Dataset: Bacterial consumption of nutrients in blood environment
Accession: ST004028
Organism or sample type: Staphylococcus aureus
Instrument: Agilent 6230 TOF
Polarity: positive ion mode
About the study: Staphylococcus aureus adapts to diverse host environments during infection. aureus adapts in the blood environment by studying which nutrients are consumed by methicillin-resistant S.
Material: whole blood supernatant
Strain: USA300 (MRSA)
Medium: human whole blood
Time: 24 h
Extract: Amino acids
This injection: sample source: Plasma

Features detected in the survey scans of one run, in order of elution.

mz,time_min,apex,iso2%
322.188,10.49,7.2e3,-
400.315,10.51,6.5e3,-
94.071,10.53,6.5e3,-
96.924,10.54,7.5e3,-
458.383,10.56,7.4e3,-
369.250,10.56,6.7e3,-
424.365,10.56,6.4e3,-
370.082,10.56,6.3e3,-
124.929,10.58,6.6e3,-
355.286,10.59,9.1e3,-
165.114,10.59,8.6e3,-
457.350,10.59,6.3e3,-
197.125,10.63,2.5e4,-
315.152,10.63,1.3e4,-
427.104,10.63,1.2e4,-
298.135,10.64,2.7e4,-
214.059,10.64,1.4e4,-
258.110,10.64,1.1e4,-
526.435,10.64,6.8e3,-
116.119,10.66,2.1e4,-
229.136,10.66,6.2e3,-
88.110,10.68,2.4e4,-
482.410,10.68,8.0e3,-
490.228,10.68,7.4e3,-
162.149,10.71,1.0e4,-
304.088,10.71,8.8e3,-
365.173,10.71,7.4e3,-
353.135,10.71,6.6e3,-
191.055,10.73,6.3e3,-
604.391,10.74,8.7e3,-
182.133,10.74,7.4e3,-
185.073,10.74,6.7e3,-
178.129,10.76,3.5e4,-
224.087,10.76,9.9e3,-
155.129,10.76,9.2e3,-
266.165,10.76,9.2e3,-
311.136,10.76,8.6e3,-
130.098,10.76,8.2e3,-
497.261,10.76,6.9e3,-
226.162,10.78,3.6e4,-
173.081,10.78,3.0e4,-
596.401,10.78,1.4e4,-
399.250,10.78,9.3e3,-
409.196,10.78,6.6e3,-
227.161,10.78,6.4e3,-
440.223,10.78,6.4e3,-
244.208,10.81,2.7e4,-
137.078,10.81,1.3e4,-
137.074,10.83,1.4e4,-
293.179,10.83,7.4e3,-
305.168,10.84,7.3e3,-
133.135,10.86,2.0e4,-
394.881,10.86,8.6e3,-
146.984,10.88,1.5e4,-
135.117,10.88,8.0e3,-
459.322,10.88,7.6e3,-
174.946,10.89,2.0e4,-
144.986,10.91,3.1e4,-
290.072,10.91,8.0e3,-
277.144,10.93,2.0e4,-
182.127,10.93,6.7e3,-
166.101,10.94,9.3e3,-
165.110,10.94,9.1e3,-
133.132,10.98,1.9e4,-
130.096,10.98,7.8e3,-
462.868,10.98,6.9e3,-
136.122,10.98,6.9e3,-
582.331,10.99,1.0e4,-
354.236,10.99,9.4e3,-
116.076,10.99,7.7e3,-
162.145,11.03,1.1e4,-
148.079,11.04,1.3e4,-
298.063,11.04,1.0e4,-
304.088,11.04,9.7e3,-
135.114,11.06,8.7e3,-
395.363,11.06,6.4e3,-
280.098,11.08,3.3e4,-
296.072,11.08,2.2e4,-
61.083,11.08,8.5e3,-
321.205,11.09,3.2e4,-
61.032,11.09,1.8e4,-
245.186,11.09,1.8e4,-
244.197,11.09,1.0e4,-
322.203,11.13,9.9e3,-
305.163,11.13,6.3e3,-
242.931,11.16,1.9e4,-
152.119,11.18,2.6e4,-
165.105,11.18,9.7e3,-
116.116,11.19,2.3e4,-
582.331,11.19,1.1e4,-
333.295,11.21,1.1e4,-
298.060,11.23,1.3e4,-
243.135,11.23,6.3e3,-
247.171,11.24,1.7e4,-
378.906,11.24,8.5e3,-
310.919,11.26,1.2e4,-
199.159,11.26,7.1e3,-
158.968,11.28,2.0e4,-
294.946,11.28,6.9e3,-
95.067,11.29,1.3e4,-
